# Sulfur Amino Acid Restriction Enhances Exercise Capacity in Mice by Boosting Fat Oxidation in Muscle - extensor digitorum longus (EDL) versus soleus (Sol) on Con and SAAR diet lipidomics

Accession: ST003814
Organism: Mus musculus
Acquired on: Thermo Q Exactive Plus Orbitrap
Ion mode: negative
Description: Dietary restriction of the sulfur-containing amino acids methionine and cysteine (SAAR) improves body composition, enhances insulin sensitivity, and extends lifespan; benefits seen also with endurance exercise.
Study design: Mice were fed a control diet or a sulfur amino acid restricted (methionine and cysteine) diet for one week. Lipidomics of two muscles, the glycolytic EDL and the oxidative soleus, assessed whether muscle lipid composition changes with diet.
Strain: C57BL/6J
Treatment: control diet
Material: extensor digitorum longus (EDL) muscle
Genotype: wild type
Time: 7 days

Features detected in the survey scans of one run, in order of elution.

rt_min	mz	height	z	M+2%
5.57	341.109	5.9e5	-	-
5.57	455.169	2.0e5	-	-
5.57	467.250	1.8e5	-	-
5.57	427.174	1.4e5	-	-
5.57	293.029	1.3e5	-	-
5.57	283.119	1.2e5	-	-
5.57	452.223	8.3e4	-	-
5.57	219.175	8.2e4	-	-
5.59	393.214	2.5e5	-	-
5.59	267.934	9.0e4	-	-
5.62	256.822	3.4e5	-	-
5.62	253.827	3.2e5	-	-
5.62	301.826	2.2e5	-	-
5.64	263.852	8.2e5	-	-
5.64	258.819	3.5e5	-	-
5.64	299.866	2.9e5	-	-
5.64	261.813	2.2e5	-	-
5.64	389.182	2.2e5	-	-
5.64	299.829	2.1e5	-	-
5.66	265.849	6.0e5	-	-
5.66	613.308	1.7e5	-	-
5.66	451.256	1.5e5	-	-
5.66	421.209	8.3e4	-	-
5.69	303.182	1.5e5	-	-
5.74	421.173	2.5e5	-	-
5.74	406.180	1.7e5	-	-
5.74	397.127	8.5e4	-	-
5.81	397.164	1.8e5	-	-
5.81	245.139	8.3e4	-	-
5.85	381.132	2.1e5	-	-
6.02	405.015	2.0e5	-	-
6.02	287.129	1.9e5	-	-
6.04	403.018	1.9e5	-	-
6.04	303.160	1.2e5	-	-
6.04	298.943	1.1e5	-	-
6.07	331.192	9.0e4	-	-
6.09	313.145	8.1e5	1	-
6.09	235.098	2.5e5	-	-
6.09	473.986	2.3e5	-	-
6.09	475.983	2.2e5	-	-
6.09	804.396	1.7e5	-	-
6.09	295.119	9.8e4	-	-
6.11	617.259	4.5e5	1	-
6.11	691.295	3.2e5	1	38
6.11	201.150	2.2e5	-	-
6.11	765.331	1.6e5	-	-
6.11	331.155	1.6e5	-	-
6.11	877.429	1.5e5	-	-
6.11	718.315	1.4e5	-	-
6.11	268.192	1.0e5	-	-
6.14	570.241	2.0e5	-	-
6.14	544.225	1.2e5	-	-
6.18	669.334	5.9e5	-	-
6.18	743.371	2.7e5	1	-
6.18	508.249	2.0e5	-	-
6.18	449.203	1.4e5	-	-
6.18	469.221	1.1e5	-	-
6.21	631.275	5.2e5	1	35
6.21	391.199	1.6e5	-	-
6.23	510.219	4.9e5	-	-
6.23	799.397	2.6e5	-	-
6.23	545.219	1.5e5	-	-
6.23	541.207	1.3e5	-	-
6.25	490.018	5.2e5	-	-
6.25	725.360	4.1e5	1	-
6.25	481.185	2.7e5	-	-
6.25	572.257	2.2e5	-	-
6.25	705.312	2.1e5	-	-
6.25	471.165	2.1e5	-	-
6.25	494.011	1.4e5	-	-
6.28	651.324	7.5e5	-	-
6.28	545.237	5.3e5	-	-
6.28	469.185	5.2e5	-	-
6.28	445.209	4.5e5	-	-
6.28	492.015	4.3e5	-	-
6.28	403.198	4.1e5	-	-
6.28	555.222	3.6e5	1	-
6.28	689.318	3.5e5	-	-
6.28	547.236	2.2e5	-	-
6.28	471.182	1.7e5	-	-
6.28	513.211	1.7e5	-	-
6.28	501.211	1.6e5	-	-
6.28	732.330	1.2e5	-	-
6.30	409.164	7.6e5	1	41
6.30	727.376	5.2e5	-	-
6.30	801.413	2.5e5	-	-
6.30	389.197	2.4e5	-	-
6.30	714.320	2.1e5	-	-
6.30	761.336	2.0e5	-	-
6.30	453.169	1.9e5	-	-
6.30	467.171	1.8e5	-	-
6.30	496.204	1.7e5	-	-
6.30	259.155	1.6e5	-	-
6.30	621.276	1.6e5	-	-
6.32	255.160	8.3e5	-	-
6.32	541.242	6.7e5	-	-
6.32	467.205	6.5e5	1	36
6.32	491.214	4.0e5	-	-
6.32	341.161	3.2e5	-	-
6.32	411.179	2.7e5	-	-
6.32	629.259	2.2e5	-	-
6.32	435.187	2.0e5	-	-
6.32	691.318	1.8e5	-	-
6.32	585.234	1.8e5	-	-
6.32	741.354	1.7e5	-	-
6.35	421.172	7.6e5	-	-
6.35	615.282	6.0e5	1	37
6.35	687.301	3.7e5	-	-
6.35	640.284	3.2e5	-	-
6.35	543.241	2.6e5	-	-
6.35	785.418	2.2e5	-	-
6.35	671.350	1.7e5	-	-
6.37	487.255	7.7e5	-	-
6.37	471.200	7.3e5	1	37
6.37	427.234	4.6e5	-	-
6.37	654.343	3.2e5	1	-
6.37	498.220	3.1e5	-	-
6.37	221.082	2.8e5	-	-
6.37	525.212	2.8e5	-	-
6.37	345.156	2.2e5	-	-
6.37	465.190	2.2e5	-	-
6.37	387.167	2.0e5	-	-
6.37	540.230	1.9e5	-	-
6.37	591.266	1.7e5	-	-
6.39	637.344	6.3e5	-	-
6.39	357.192	5.8e5	-	-
6.39	611.293	5.6e5	-	-
6.39	711.381	4.3e5	-	-
6.39	535.240	4.2e5	-	-
6.39	647.269	4.1e5	-	-
6.39	568.261	3.8e5	-	-
6.39	477.198	3.6e5	-	-
6.39	951.465	2.9e5	-	-
6.39	673.324	2.8e5	-	-
6.39	635.291	2.7e5	-	-
6.39	419.194	2.6e5	-	-
6.39	494.224	2.4e5	-	-
6.39	495.243	2.1e5	-	-
6.39	249.113	1.8e5	-	-
6.39	582.241	1.7e5	-	-
6.42	839.368	5.1e5	-	-
6.42	475.983	5.0e5	-	-
6.42	783.403	4.1e5	-	-
6.42	792.351	3.9e5	-	-
6.42	600.251	3.6e5	-	-
6.42	359.172	3.2e5	-	-
6.42	287.186	3.1e5	-	-
6.42	337.239	2.9e5	-	-
6.42	415.198	2.8e5	-	-
6.42	395.148	2.5e5	-	-
6.42	271.155	2.4e5	-	-
6.42	463.257	2.2e5	-	-
6.42	857.439	2.1e5	-	-
6.44	489.271	7.7e5	1	-
6.44	573.233	6.5e5	-	-
6.44	285.171	6.4e5	-	-
6.44	473.986	4.4e5	-	-
6.44	357.228	4.4e5	-	-
6.44	609.313	4.1e5	-	-
6.44	599.287	4.0e5	-	-
6.44	585.310	4.0e5	-	-
6.44	593.318	3.9e5	-	-
6.44	459.225	3.9e5	-	-
6.44	579.267	3.2e5	-	-
6.44	667.318	2.8e5	-	-
6.44	449.194	2.5e5	-	-
6.44	569.239	2.5e5	-	-
6.44	211.098	2.4e5	-	-
6.44	626.305	2.3e5	-	-
6.44	603.280	2.1e5	-	-
6.44	441.213	1.8e5	-	-
6.44	397.187	1.8e5	-	-
6.44	527.248	1.8e5	-	-
6.46	325.166	7.8e5	-	-
6.46	861.434	7.4e5	1	-
6.46	417.214	7.4e5	-	-
6.46	613.265	6.1e5	1	-
6.46	519.245	6.1e5	-	-
6.46	473.276	4.3e5	-	-
6.46	471.260	4.2e5	-	-
6.46	526.214	3.9e5	-	-
6.46	435.260	2.6e5	-	-
6.46	367.177	2.5e5	-	-
6.46	695.385	2.5e5	-	-
6.46	387.239	2.5e5	-	-
6.46	935.470	2.3e5	-	-
6.46	825.373	2.3e5	-	-
6.49	313.202	7.7e5	-	-
6.49	499.196	7.5e5	-	-
6.49	301.202	7.4e5	-	-
6.49	227.129	6.7e5	-	-
6.49	283.155	6.1e5	-	-
6.49	593.282	5.3e5	-	-
6.49	286.145	5.2e5	-	-
6.49	671.306	4.6e5	-	-
6.49	413.218	4.5e5	-	-
6.49	257.140	4.3e5	-	-
6.49	823.371	4.1e5	-	-
6.49	287.223	4.0e5	-	-
6.49	737.322	3.6e5	-	-
6.49	433.246	3.4e5	-	-
6.49	429.213	3.3e5	-	-
6.49	575.271	3.1e5	-	-
6.49	547.253	3.0e5	-	-
6.49	359.208	2.7e5	-	-
6.49	329.161	2.7e5	-	-
6.49	559.253	2.4e5	-	-
6.49	841.443	2.3e5	-	-
6.49	700.340	2.2e5	-	-
6.49	772.365	2.2e5	-	-
6.51	635.329	8.2e5	1	-
6.51	463.220	7.4e5	-	-
6.51	563.307	6.9e5	-	-
6.51	267.160	5.7e5	-	-
6.51	415.234	5.3e5	-	-
6.51	411.239	4.9e5	-	-
6.51	345.228	4.1e5	-	-
6.51	767.407	4.0e5	-	-
6.51	742.123	3.9e5	-	-
6.51	523.233	3.7e5	-	-
6.51	744.120	3.7e5	-	-
6.51	443.229	3.7e5	-	-
6.51	745.342	3.3e5	-	-
6.51	529.242	3.3e5	-	-
6.51	355.177	3.1e5	-	-
6.51	475.219	2.9e5	-	-
6.51	512.235	2.6e5	-	-
6.51	795.437	2.6e5	-	-
6.51	337.166	2.6e5	-	-
6.51	343.176	2.4e5	-	-
6.51	859.416	2.3e5	-	-
6.51	535.311	2.1e5	-	-
6.51	670.335	2.0e5	-	-
6.53	539.227	7.7e5	1	-
6.53	711.344	6.8e5	1	-
6.53	709.365	6.7e5	1	-
6.53	399.239	6.6e5	-	-
6.53	229.181	6.4e5	-	-
6.53	311.150	6.2e5	-	-
6.53	355.213	6.1e5	-	-
6.53	663.285	4.8e5	-	-
6.53	693.371	4.7e5	-	-
6.53	551.306	4.5e5	-	-
6.53	401.218	4.2e5	-	-
6.53	313.166	4.0e5	-	-
6.53	473.216	4.0e5	-	-
6.53	597.312	3.7e5	-	-
6.53	383.208	3.5e5	-	-
6.53	776.355	3.5e5	-	-
6.53	621.349	3.2e5	-	-
6.53	417.250	2.8e5	-	-
6.53	566.246	2.8e5	-	-
6.53	471.223	2.4e5	-	-
6.53	403.234	2.4e5	-	-
6.53	221.118	2.2e5	-	-
6.53	361.166	2.2e5	-	-
6.56	702.319	8.2e5	1	-
6.56	225.025	6.2e5	-	-
6.56	323.150	5.7e5	-	-
6.56	351.181	5.0e5	-	-
6.56	383.172	4.5e5	-	-
6.56	845.437	4.2e5	-	-
6.56	267.124	3.4e5	-	-
6.56	485.239	3.1e5	-	-
6.56	727.335	2.6e5	-	-
6.56	219.103	2.6e5	-	-
6.56	669.291	2.3e5	-	-
6.56	371.172	2.3e5	-	-
6.56	531.317	2.3e5	-	-
6.58	275.165	6.8e5	-	-
6.58	523.276	6.6e5	-	-
6.58	383.244	5.1e5	-	-
6.58	365.197	4.7e5	-	-
6.58	721.402	4.4e5	-	-
6.58	668.086	4.3e5	-	-
6.58	547.311	3.9e5	-	-
6.58	761.397	3.7e5	-	-
6.58	409.223	3.5e5	-	-
6.58	385.224	3.4e5	-	-
6.58	237.113	3.4e5	-	-
6.58	265.108	3.4e5	-	-
6.58	569.316	2.5e5	-	-
6.60	917.459	8.0e5	1	-
6.60	425.159	6.7e5	-	-
6.60	339.218	5.6e5	-	-
6.60	251.129	5.6e5	-	-
6.60	733.343	5.4e5	-	-
6.60	419.230	5.0e5	-	-
6.60	686.324	4.7e5	-	-
6.60	670.083	4.1e5	-	-
6.60	991.496	3.7e5	-	-
6.60	401.302	3.7e5	-	-
6.60	633.313	3.6e5	-	-
6.60	371.208	3.5e5	-	-
6.60	455.188	3.4e5	-	-
6.60	381.192	3.2e5	-	-
6.60	429.250	3.1e5	-	-
6.60	249.113	2.9e5	-	-
6.60	603.338	2.8e5	-	-
6.60	379.176	2.6e5	-	-
6.60	675.360	2.5e5	-	-
6.63	339.200	7.8e5	-	-
6.63	421.226	7.3e5	-	-
6.63	459.261	7.0e5	-	-
6.63	341.197	6.9e5	-	-
6.63	901.465	6.5e5	1	-
6.63	597.270	5.5e5	-	-
6.63	515.286	5.3e5	-	-
6.63	603.300	5.1e5	-	-
6.63	236.105	5.1e5	-	-
6.63	517.302	5.0e5	-	-
6.63	369.228	4.7e5	-	-
6.63	693.334	4.7e5	-	-
6.63	735.343	4.6e5	-	-
6.63	367.213	4.4e5	-	-
6.63	397.223	4.2e5	-	-
6.63	785.380	4.1e5	-	-
6.63	441.250	4.0e5	-	-
6.63	737.359	3.9e5	-	-
6.63	587.306	3.8e5	-	-
6.63	327.181	3.8e5	-	-
6.63	505.230	3.8e5	-	-
6.63	307.192	3.5e5	-	-
6.63	421.245	3.5e5	-	-
6.63	561.255	3.4e5	-	-
6.63	321.171	3.4e5	-	-
6.63	387.203	3.3e5	-	-
6.63	455.229	3.3e5	-	-
6.63	653.299	3.3e5	-	-
6.63	825.412	3.1e5	-	-
6.63	293.140	3.1e5	-	-
6.63	281.139	3.0e5	-	-
6.63	975.502	3.0e5	-	-
6.63	767.370	3.0e5	-	-
6.63	469.281	2.9e5	-	-
6.63	499.255	2.9e5	-	-
6.63	401.255	2.8e5	-	-
6.63	437.195	2.7e5	-	-
6.63	571.311	2.6e5	-	-
6.63	461.277	2.6e5	-	-
6.63	485.216	2.5e5	-	-
6.63	329.197	2.5e5	-	-
6.63	501.234	2.2e5	-	-
6.65	641.296	8.4e5	1	-
6.65	715.332	8.2e5	-	-
6.65	663.360	7.0e5	-	-
6.65	697.327	6.7e5	1	-
6.65	575.308	6.4e5	-	-
6.65	747.321	6.4e5	-	-
6.65	445.245	6.0e5	-	-
6.65	737.397	5.9e5	1	-
6.65	265.181	5.7e5	-	-
6.65	301.166	5.6e5	-	-
6.65	545.296	5.6e5	-	-
6.65	879.398	5.5e5	-	-
6.65	649.344	5.5e5	-	-
6.65	610.272	5.4e5	-	-
6.65	619.334	5.3e5	-	-
6.65	755.406	5.1e5	-	-
6.65	413.255	5.1e5	-	-
6.65	545.259	5.0e5	-	-
6.65	507.281	4.9e5	-	-
6.65	457.281	4.7e5	-	-
6.65	619.296	4.7e5	-	-
6.65	529.264	4.7e5	-	-
6.65	589.286	4.7e5	-	-
6.65	699.337	4.7e5	1	-
6.65	315.182	4.5e5	-	-
6.65	443.265	4.4e5	-	-
6.65	495.281	4.4e5	-	-
6.65	661.344	4.3e5	-	-
6.65	751.376	4.1e5	-	-
6.65	643.310	4.1e5	-	-
6.65	639.282	4.0e5	-	-
6.65	455.265	4.0e5	-	-
6.65	503.287	4.0e5	-	-
6.65	479.214	3.9e5	-	-
6.65	863.403	3.8e5	-	-
6.65	559.275	3.7e5	-	-
6.65	399.203	3.7e5	-	-
6.65	513.269	3.6e5	-	-
6.65	485.276	3.6e5	-	-
6.65	700.304	3.3e5	-	-
6.65	617.317	3.2e5	-	-
6.65	594.279	3.2e5	-	-
6.65	649.308	3.2e5	-	-
6.65	633.350	3.1e5	-	-
6.65	529.301	3.1e5	-	-
6.65	717.347	3.1e5	-	-
6.65	793.386	3.0e5	-	-
6.65	645.310	3.0e5	-	-
6.65	677.375	2.9e5	-	-
6.65	465.190	2.9e5	-	-
6.65	501.308	2.8e5	-	-
6.65	723.344	2.8e5	-	-
6.65	832.381	2.7e5	-	-
6.65	809.381	2.6e5	-	-
6.65	719.386	2.5e5	-	-
6.65	781.387	2.5e5	-	-
6.65	595.254	2.5e5	-	-
